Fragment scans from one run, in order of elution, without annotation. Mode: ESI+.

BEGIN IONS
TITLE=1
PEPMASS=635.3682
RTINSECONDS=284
101.0090 27
125.0972 27
127.0762 29
171.1010 40
189.1089 41
197.0990 29
204.0653 26
271.0872 30
283.1572 27
311.1977 27
443.2875 34
445.2394 33
447.2514 43
447.3388 27
473.2540 29
533.2672 28
573.9800 30
575.2259 28
583.3080 30
597.3290 26
615.3331 28
616.3732 27
617.3457 46
619.3362 35
620.3398 29
633.3137 28
633.3616 59
635.3763 100
END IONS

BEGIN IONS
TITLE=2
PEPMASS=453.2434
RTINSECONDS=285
77.0399 27
99.0431 28
101.0590 24
109.0802 32
109.0989 24
111.0802 35
135.0436 32
137.1345 31
151.1095 27
181.1065 26
188.1106 25
219.1091 26
221.1183 29
269.2182 26
271.2020 28
283.1539 28
289.1266 27
299.1541 28
311.2206 27
360.2090 25
369.2646 28
383.2689 27
393.2856 25
438.2329 26
439.2396 52
451.2216 42
451.2701 58
453.2400 100
END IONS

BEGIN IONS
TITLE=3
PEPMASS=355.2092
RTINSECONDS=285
97.0986 21
99.0471 30
101.0570 24
109.1031 27
128.0773 22
135.0806 51
139.0793 23
149.0941 46
154.1208 23
167.1036 100
167.1472 31
169.0968 24
171.0993 25
189.1192 24
217.1532 22
265.0941 23
271.1168 24
273.1931 24
281.1735 27
289.2146 28
294.2146 24
301.2209 31
317.1775 41
319.2201 28
336.1952 22
337.1941 29
337.2733 22
340.2165 25
END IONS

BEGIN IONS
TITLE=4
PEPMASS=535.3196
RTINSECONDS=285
93.0731 18
104.1068 36
137.0972 18
184.0751 45
199.1482 29
200.0992 19
207.0806 18
243.1735 20
261.1144 18
267.1440 20
273.1865 20
291.1562 20
333.2025 19
335.1823 25
348.2218 23
349.1341 18
378.1863 18
419.2365 25
421.2209 21
475.2665 24
499.7387 20
501.3189 23
515.2952 27
517.3128 21
518.3192 43
519.3966 20
533.3137 46
535.3218 100
END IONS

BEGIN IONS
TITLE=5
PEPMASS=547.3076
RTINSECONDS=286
111.0792 38
124.0814 30
143.1075 48
153.0866 34
157.0853 39
175.0954 31
189.1113 75
213.1116 89
227.1261 47
231.1240 34
245.1365 53
267.1603 33
341.1959 72
355.2111 50
356.2213 34
359.2036 69
373.2181 88
374.2243 33
387.2017 70
387.2406 43
389.2025 39
401.2129 37
511.2871 34
512.2889 37
528.2870 30
529.2979 48
530.3038 78
547.3143 100
END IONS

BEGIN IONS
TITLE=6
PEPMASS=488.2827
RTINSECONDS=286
121.0981 25
123.0873 24
125.0972 22
163.1081 31
175.0396 22
175.0976 22
181.1253 22
188.1154 25
213.1164 22
227.1277 100
242.1414 22
243.2148 29
245.1388 62
249.1327 27
255.1218 24
259.1647 29
270.1961 25
277.1805 29
283.1494 23
317.1668 24
340.1552 28
342.1588 22
363.2050 22
415.1854 22
453.2453 43
453.3420 25
457.3048 23
471.3344 30
END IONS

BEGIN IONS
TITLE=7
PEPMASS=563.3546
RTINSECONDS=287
97.1013 13
107.0512 13
111.0846 12
175.1106 18
180.1087 12
181.0385 14
200.1159 12
217.0532 14
227.1044 13
227.1292 21
244.1192 13
277.1756 13
315.2295 16
319.1862 14
341.1981 20
371.1514 13
387.2003 13
387.2416 29
414.2401 13
423.2871 13
519.3190 13
528.3071 16
529.3020 21
530.3021 13
544.2682 18
548.3116 19
561.3374 31
563.3509 100
END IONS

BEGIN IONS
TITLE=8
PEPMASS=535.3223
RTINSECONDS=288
134.1054 30
137.0550 24
159.0647 25
164.0818 28
180.1454 22
184.0681 42
190.1325 22
227.0532 22
239.1597 25
239.1874 26
249.1453 23
292.2185 24
327.0522 24
329.1552 25
347.1493 45
361.2032 26
373.2198 39
405.2624 24
451.2935 24
473.2793 28
475.2613 25
481.3007 25
515.3416 33
517.3644 23
519.3294 52
532.9905 27
533.3104 35
535.3237 100
END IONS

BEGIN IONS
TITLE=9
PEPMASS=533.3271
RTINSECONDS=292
111.0819 45
143.1031 49
183.1023 48
184.0723 100
193.1268 58
195.1024 54
195.1747 54
213.1165 46
245.1378 46
261.1145 46
265.1396 56
268.1346 46
292.1551 54
295.1891 65
319.1917 48
335.2224 45
355.2129 59
374.2274 59
415.2505 100
417.2219 45
418.2609 54
423.2508 56
477.3072 65
515.3171 65
517.3156 54
518.3207 85
531.2787 72
531.3098 68
END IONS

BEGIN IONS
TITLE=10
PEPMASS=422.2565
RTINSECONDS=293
99.0432 55
161.0959 53
167.0906 78
173.1263 57
182.0673 57
183.0818 57
187.0725 61
197.1411 65
199.1398 55
204.1338 71
207.1008 55
235.1263 55
247.1001 84
251.0887 69
263.0974 55
276.1770 49
314.1065 61
315.1945 57
318.1608 76
319.1989 51
324.1493 61
356.6801 100
365.0520 67
375.2241 55
386.2872 69
405.2031 57
405.2833 94
420.2832 61
END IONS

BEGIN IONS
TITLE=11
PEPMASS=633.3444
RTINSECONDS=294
94.0381 56
163.0327 60
189.1157 68
227.1316 81
247.0874 59
249.1264 56
251.1327 57
269.1267 57
352.1846 65
369.1766 65
409.2135 94
413.2151 60
419.2346 100
424.2304 65
426.2139 62
427.2354 56
445.2437 94
517.3018 76
590.4328 56
595.3869 59
597.3328 98
613.3134 67
614.3304 70
615.3402 73
616.3386 75
617.3612 56
631.3757 68
631.4074 75
END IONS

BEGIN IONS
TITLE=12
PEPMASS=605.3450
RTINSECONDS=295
187.0948 47
213.1244 32
227.1273 100
265.1493 33
281.1464 33
315.2010 33
343.2126 37
369.2257 56
370.2253 46
387.2359 96
388.2386 30
399.2018 33
399.2417 39
400.2069 30
401.2174 31
407.2163 38
413.2160 38
414.2225 40
417.2421 52
435.2566 39
443.2158 33
445.2388 60
447.2275 47
545.3340 36
569.2977 44
585.3549 40
585.3879 45
588.3424 38
END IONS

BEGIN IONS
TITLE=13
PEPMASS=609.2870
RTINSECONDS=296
143.1155 17
153.0888 17
164.0742 15
166.0545 15
173.1248 14
176.0711 16
187.0341 15
209.0798 16
215.1356 16
245.1407 15
275.1449 15
311.1568 16
344.0839 15
346.2039 15
371.2530 14
384.7225 15
413.2232 16
417.2448 14
419.2730 16
439.3503 16
453.2445 14
555.3536 16
571.3380 23
589.2973 14
592.3402 25
606.3207 20
607.3438 32
609.2866 100
END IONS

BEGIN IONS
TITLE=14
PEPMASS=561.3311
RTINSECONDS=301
119.0839 50
153.0915 31
155.1016 27
166.0986 33
172.1039 46
204.1624 31
205.1282 29
207.1025 26
223.1339 29
223.1696 29
227.1243 43
233.1378 34
245.1102 29
247.1097 26
251.1804 30
275.1985 38
291.1181 28
323.0928 31
372.2062 34
373.2215 51
387.2360 32
401.2263 42
401.2884 29
543.3159 29
547.3486 32
559.2808 47
559.3211 48
561.3389 100
END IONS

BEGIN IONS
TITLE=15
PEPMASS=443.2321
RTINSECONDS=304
82.0663 22
95.0867 22
99.0472 24
107.0885 22
113.0595 27
115.0759 20
125.0950 37
127.1110 21
158.0795 27
163.1117 23
175.1188 22
206.1619 25
209.0572 24
211.1326 20
229.1080 20
249.1078 21
254.1464 22
273.1440 24
273.1867 22
304.2044 22
367.2036 26
378.1308 20
399.1606 22
409.2554 24
425.2494 22
427.2590 25
441.2484 29
443.2318 100
END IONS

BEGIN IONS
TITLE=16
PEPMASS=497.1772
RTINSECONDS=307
99.0827 23
107.0863 21
121.1024 22
125.0994 40
135.0984 19
143.1078 21
155.1063 25
165.0930 21
185.0772 21
200.1555 19
233.0249 19
233.1891 19
235.1365 22
258.1813 21
293.0986 28
295.1927 31
301.1241 28
379.2272 19
381.0974 27
381.2154 19
435.2861 20
443.3169 21
461.2910 19
463.2692 21
479.3084 25
495.2896 23
495.3276 22
497.1733 100
END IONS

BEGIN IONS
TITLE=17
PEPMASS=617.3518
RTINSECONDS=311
88.1147 40
97.0652 41
99.0451 44
107.0859 43
137.0601 40
165.1116 45
167.0705 45
184.0800 40
189.1097 66
227.0925 41
227.1259 71
239.1447 53
271.1232 51
373.1359 41
411.2351 70
429.2475 100
430.1285 50
430.2483 45
437.2078 55
541.3177 43
553.3427 51
561.3304 56
597.3251 50
598.3272 50
599.3423 41
600.3564 44
601.3366 51
615.3115 44
END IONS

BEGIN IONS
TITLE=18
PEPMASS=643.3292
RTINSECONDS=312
177.1590 35
189.0893 50
213.1139 50
223.0799 34
225.0683 31
227.1358 100
242.1505 37
263.0766 40
265.1523 31
365.1924 55
383.2086 47
399.2396 32
401.1784 55
401.2185 97
429.2257 32
434.7051 37
437.1906 53
455.2294 87
456.2269 43
469.2377 32
470.2434 40
501.3156 40
607.3050 57
625.3146 99
625.3868 37
627.3677 34
641.2916 55
643.3329 68
END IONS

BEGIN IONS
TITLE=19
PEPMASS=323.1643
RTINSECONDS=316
107.0460 12
109.0865 10
121.0630 9
133.0653 9
137.0960 10
142.0781 9
146.0676 9
151.0769 9
152.8600 9
153.0867 9
155.1138 11
156.0628 10
161.0599 14
176.0812 25
177.0835 9
185.0943 9
201.0921 14
229.1257 10
259.1714 13
261.1381 9
264.1450 11
268.1672 9
288.1996 9
307.1862 9
307.2512 9
321.1295 11
321.2079 15
323.1641 100
END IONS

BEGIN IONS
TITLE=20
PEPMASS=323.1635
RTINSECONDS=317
105.0664 10
107.0504 12
109.0992 11
129.0667 10
135.0788 11
136.0875 12
145.0493 12
147.1242 11
170.0595 13
176.0880 12
177.1014 12
186.0557 11
193.1246 10
195.0779 10
203.0943 11
229.1236 10
236.0604 11
254.0986 11
259.1690 19
274.1329 10
287.1972 11
290.1443 13
300.1617 12
306.0942 10
307.1927 10
308.1568 11
321.1345 10
323.1674 100
END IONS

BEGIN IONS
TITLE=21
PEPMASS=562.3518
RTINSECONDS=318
95.0920 40
97.1028 43
106.0751 41
135.1251 50
141.0928 51
141.1330 39
173.1194 38
186.1019 39
211.1360 39
219.0745 40
227.1274 56
231.1281 40
244.1233 44
291.1968 48
294.2156 40
323.1364 39
351.2147 43
363.1416 40
387.2467 60
413.2372 40
445.2554 51
447.2707 100
461.3140 41
475.1291 40
527.3201 99
530.3391 39
543.3401 43
560.2383 41
END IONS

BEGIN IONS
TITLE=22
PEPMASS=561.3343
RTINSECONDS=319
109.1042 30
155.1083 32
157.0866 30
162.1139 31
164.1105 35
189.1163 56
193.1266 31
201.1321 35
209.1533 46
213.1093 63
217.1215 29
246.1499 34
264.0776 30
353.2814 37
364.2314 30
371.2416 37
379.2088 34
381.2377 42
409.2428 32
430.7124 37
527.3203 38
527.3846 29
528.3226 36
542.3345 30
543.3274 34
547.2477 28
559.3204 100
559.3672 30
END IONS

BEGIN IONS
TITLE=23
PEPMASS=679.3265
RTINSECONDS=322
95.0855 27
107.0860 29
111.1088 27
125.0946 23
149.0580 25
191.1028 32
231.1342 38
235.0961 28
252.1777 25
267.1693 25
310.1999 23
333.1484 25
337.1011 97
338.1096 70
339.1840 25
353.1185 25
363.1679 43
363.1933 29
365.1317 100
365.1930 30
371.2062 34
503.2990 27
520.7484 24
661.3727 27
677.2061 36
677.3620 51
677.4035 60
679.3273 89
END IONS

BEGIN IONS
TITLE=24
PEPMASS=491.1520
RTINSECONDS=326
105.0329 16
105.0863 4
149.0296 4
149.0576 19
150.0695 6
163.1189 4
179.1064 5
191.1101 4
215.0184 8
219.1240 5
229.0652 4
249.0444 6
267.0561 5
334.0953 100
334.2403 4
335.0991 5
336.0841 9
337.2032 4
342.0735 4
345.0608 5
371.0778 12
375.2003 4
389.0894 9
390.0953 4
453.3220 4
475.1002 13
476.1092 4
489.3199 4
END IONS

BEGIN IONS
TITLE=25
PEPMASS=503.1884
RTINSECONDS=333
85.9781 10
93.0693 10
105.0346 12
125.0970 11
149.0592 100
155.1090 10
168.1453 12
194.0913 14
199.0978 11
205.0797 11
209.1206 11
249.1236 12
271.1400 10
293.1039 35
294.1074 16
305.1431 12
315.1347 10
321.2054 12
327.2080 13
337.0908 12
337.1358 18
338.1330 10
408.2759 11
437.3500 10
467.3161 17
485.2801 14
501.2763 11
501.3269 27
END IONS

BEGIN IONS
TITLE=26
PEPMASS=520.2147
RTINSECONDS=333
99.0492 19
105.0376 16
105.0682 17
106.0507 16
127.0742 14
149.0597 100
149.1283 15
165.1042 14
184.0752 26
193.0846 61
197.1888 17
219.1389 16
228.1445 25
234.1083 15
245.1333 16
263.2407 18
277.1444 15
293.1001 28
293.2081 16
337.1289 20
360.2751 19
384.1729 15
419.2415 18
482.3220 23
503.3519 18
505.3513 19
517.3143 33
518.3145 25
END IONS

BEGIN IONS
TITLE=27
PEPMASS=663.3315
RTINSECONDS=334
179.1103 5
227.1277 7
249.1086 17
262.1584 5
267.1184 5
275.1687 7
281.1505 5
337.1035 10
349.1994 7
361.2029 5
425.2899 6
436.3095 6
437.2169 13
437.2477 6
454.2527 7
457.7186 6
466.2948 6
475.2306 16
477.2348 7
494.3228 6
626.3657 7
627.3681 9
647.4099 6
660.3824 5
661.3848 11
661.4009 6
661.4194 6
663.3362 100
END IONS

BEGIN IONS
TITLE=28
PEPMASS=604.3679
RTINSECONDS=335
91.0497 36
113.0553 38
152.1077 34
175.1136 30
189.1120 40
227.1297 91
245.1367 44
291.1208 38
293.2026 33
337.0653 34
337.0998 71
363.2169 40
379.2071 33
397.2262 91
397.2692 31
399.2455 100
400.2427 35
414.2491 32
415.2039 32
415.2351 37
417.2320 36
425.3269 35
491.2371 33
569.3352 37
579.3179 33
583.3333 33
601.3544 35
602.4390 37
END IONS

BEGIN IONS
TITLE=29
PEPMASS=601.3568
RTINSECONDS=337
126.1082 19
135.1222 20
143.1058 18
153.0901 27
171.1015 24
189.1114 24
227.1268 100
245.1411 23
291.1991 17
301.1896 18
321.0941 17
338.2795 28
397.2182 41
397.2576 17
399.2405 25
403.3047 18
413.2533 75
414.2508 28
415.1950 22
415.2347 35
416.2349 23
581.3028 25
583.3417 94
585.3182 30
585.3530 35
598.3252 23
599.3448 33
601.3608 38
END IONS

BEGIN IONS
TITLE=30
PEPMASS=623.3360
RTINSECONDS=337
93.0653 7
121.1018 8
137.1391 8
195.1466 8
211.0929 10
221.1181 8
253.1406 7
279.1932 8
291.1515 9
294.2246 8
329.2181 8
338.1011 8
339.0968 7
365.1253 7
423.1315 9
434.2561 9
435.2335 12
435.8304 8
436.2296 8
581.3220 7
585.3790 8
607.4710 9
609.3470 10
620.3409 10
620.3934 8
621.3229 9
621.3394 11
623.3397 100
END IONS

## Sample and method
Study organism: Homo sapiens
Instrument: maXis
This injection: method: reverse phase C18, positive ESI, Maxis Impact II
Project: Lululemon clothes study
Accession: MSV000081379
